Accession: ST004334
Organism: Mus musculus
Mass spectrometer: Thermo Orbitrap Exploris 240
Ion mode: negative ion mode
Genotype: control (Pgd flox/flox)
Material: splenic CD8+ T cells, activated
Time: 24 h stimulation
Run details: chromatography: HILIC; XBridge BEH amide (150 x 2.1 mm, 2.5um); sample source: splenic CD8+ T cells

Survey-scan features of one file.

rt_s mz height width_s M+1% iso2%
237 112.986 6.5e5 54 - -
237 255.114 5.0e5 5 - -
237 299.259 4.4e5 4 18 -
237 165.056 4.3e5 5 - -
237 269.212 3.8e5 5 17 -
237 225.008 3.5e5 4 - -
237 297.244 3.3e5 5 18 -
237 185.082 2.5e5 5 - -
237 236.075 2.2e5 5 - -
237 278.995 1.8e5 5 - -
237 216.106 1.3e5 4 - -
237 242.547 1.3e5 4 - -
237 370.107 1.2e5 6 - -
237 200.050 1.1e5 4 - -
237 178.047 1.1e5 7 - -
237 359.545 9.4e4 4 - -
237 153.056 9.2e4 5 - -
237 230.122 8.8e4 5 - -
237 361.237 8.7e4 4 - -
237 235.182 8.4e4 4 - -
237 169.123 7.8e4 4 - -
237 147.045 7.7e4 5 - -
237 335.153 7.7e4 5 - -
237 280.992 7.4e4 4 - -
237 277.130 6.4e4 6 - -
237 295.228 6.4e4 5 - -
237 151.040 6.1e4 6 - -
237 405.542 6.0e4 6 - -
237 283.228 5.9e4 3 - -
237 172.044 5.7e4 6 - -
237 319.228 5.1e4 5 - -
237 187.061 4.3e4 9 - -
237 232.065 4.1e4 3 - -
237 150.056 3.9e4 3 - -
238 117.056 6.7e5 4 - -
238 267.091 6.4e5 4 9 -
238 204.067 6.3e5 4 10 -
238 233.093 6.0e5 4 12 -
238 131.071 5.3e5 4 - -
238 200.075 5.1e5 5 7 -
